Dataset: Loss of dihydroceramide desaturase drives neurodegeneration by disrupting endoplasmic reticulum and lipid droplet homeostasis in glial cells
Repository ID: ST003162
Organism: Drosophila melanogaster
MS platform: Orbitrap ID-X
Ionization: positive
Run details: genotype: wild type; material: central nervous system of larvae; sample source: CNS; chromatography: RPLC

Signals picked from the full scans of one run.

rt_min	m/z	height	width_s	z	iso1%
22.71	849.694	8.4e5	9	1	61
22.71	928.832	6.8e5	7	1	70
22.73	898.785	2.7e6	7	1	65
22.73	954.848	6.0e5	7	1	71
22.74	870.754	3.9e6	7	1	63
22.74	940.832	9.0e5	7	1	63
22.74	875.710	7.8e5	7	1	61
22.80	896.770	9.9e5	5	1	67
22.80	924.801	7.0e5	5	1	67
22.93	1155.325	8.7e5	5	1	99
22.93	1169.341	3.4e5	5	1	108
22.94	1128.315	1.3e6	5	1	108
22.97	794.723	9.8e5	5	1	57
22.97	822.751	7.1e5	7	1	56
22.99	848.768	2.4e6	6	1	59
23.00	904.832	5.8e5	5	1	62
23.00	820.739	3.3e6	6	1	58
23.00	890.817	7.9e5	5	1	60
23.00	825.694	6.8e5	5	1	60
23.04	851.710	1.2e6	5	1	61
23.05	846.754	6.4e6	5	1	60
23.05	874.784	4.4e6	5	1	61
23.05	916.832	1.6e6	5	1	64
23.05	930.848	1.1e6	5	1	65
23.13	872.770	5.3e6	7	1	62
23.13	900.801	3.8e6	7	1	61
23.13	877.725	1.0e6	7	1	60
23.13	956.864	9.1e5	7	1	73
23.14	942.848	1.3e6	7	1	66
23.16	898.786	1.7e6	5	1	69
23.16	968.864	3.7e5	5	1	70
23.16	903.741	3.3e5	5	1	62
23.17	926.817	1.1e6	5	1	69
23.21	1243.360	3.6e5	6	-	-
23.22	1202.333	1.7e6	5	1	110
23.22	1244.361	4.6e5	5	1	101
23.22	1229.345	8.7e5	5	1	115
23.38	822.754	1.3e6	5	1	56
23.39	850.781	9.9e5	6	1	57
23.39	892.832	3.4e5	5	1	65
23.41	918.848	1.1e6	5	1	64
23.41	932.863	8.2e5	5	1	65
23.41	848.770	4.7e6	5	1	59
23.41	876.800	3.3e6	5	1	60
23.41	853.725	8.7e5	5	1	61
23.44	1277.353	1.9e6	5	1	98
23.44	1303.363	6.2e5	6	1	124
23.45	874.785	5.2e6	5	1	60
23.45	1276.352	1.5e6	5	-	-
23.45	958.879	8.6e5	5	1	70
23.46	902.816	3.6e6	5	1	62
23.46	944.864	1.2e6	5	1	62
23.46	879.741	1.0e6	5	1	58
23.46	900.801	1.5e6	5	1	78
23.46	928.832	1.1e6	5	1	60
23.46	970.879	3.7e5	5	1	52
23.64	1350.370	1.1e6	5	1	127
23.64	1378.383	8.0e5	5	1	107
23.64	1377.381	5.8e5	5	-	-
23.74	878.814	6.1e5	5	1	67
23.74	850.786	8.4e5	5	1	57
23.76	876.801	1.8e6	5	1	60
23.76	946.879	4.5e5	5	1	68
23.76	960.895	3.3e5	5	1	76
23.76	904.832	1.4e6	5	1	64
23.76	881.757	3.2e5	5	1	68
23.78	902.817	5.4e5	5	1	66
23.78	930.848	3.9e5	5	1	63
23.82	1424.390	6.3e5	5	1	136
23.82	1451.401	3.3e5	5	1	135
23.97	1498.408	3.4e5	4	1	139
25.18	764.574	3.4e6	2	1	54
25.18	750.558	3.1e6	2	1	50
25.18	616.463	1.1e6	2	1	32
25.18	660.489	1.0e6	2	1	34
25.18	704.516	1.0e6	2	1	40
25.18	572.437	9.8e5	2	1	29
25.18	748.542	9.4e5	2	1	42
25.18	792.568	8.6e5	2	1	42
25.18	528.411	8.4e5	2	1	26
25.18	848.516	7.6e5	2	1	51
25.18	663.454	7.5e5	2	1	42
25.18	892.542	7.3e5	2	1	51
25.18	804.489	7.2e5	2	1	49
25.18	836.594	6.8e5	2	1	45
25.18	936.568	6.4e5	2	1	55
25.18	484.384	6.1e5	2	1	27
25.18	526.431	5.9e5	2	1	28
25.18	760.463	5.8e5	2	1	47
25.18	788.479	5.8e5	2	1	43
25.18	744.453	5.5e5	2	1	41
25.18	482.405	5.4e5	2	1	26
25.18	880.621	5.3e5	2	1	45
25.18	832.505	5.3e5	2	1	46
25.18	332.331	5.2e5	2	1	24
25.18	570.458	5.2e5	2	1	31
25.18	980.594	5.2e5	2	1	54
25.18	700.427	5.1e5	2	1	37
25.18	722.506	4.7e5	2	1	41
25.18	876.532	4.5e5	2	1	48
25.18	810.558	4.4e5	2	1	42
25.18	614.484	4.4e5	2	1	34
25.18	716.437	4.4e5	2	1	47
25.18	924.647	4.1e5	2	1	52
25.18	766.531	4.1e5	2	1	43
25.18	778.590	3.9e5	2	1	58
25.18	1024.620	3.9e5	2	1	60
25.18	680.481	3.8e5	2	1	38
25.18	908.552	3.8e5	2	1	58
25.18	666.687	3.8e5	2	1	40
25.18	854.584	3.8e5	2	1	46
25.18	638.656	3.7e5	2	1	40
25.18	656.401	3.6e5	2	1	41
25.18	512.416	3.6e5	2	1	30
25.18	658.510	3.6e5	2	1	36
25.18	550.629	3.6e5	2	1	45
25.18	556.442	3.5e5	2	1	27
25.18	952.578	3.4e5	2	1	63
25.18	540.447	3.4e5	2	1	28
25.18	864.526	3.3e5	2	1	58
25.18	496.421	3.3e5	2	1	30
25.18	678.479	3.2e5	2	1	37
25.18	468.390	3.2e5	2	1	28
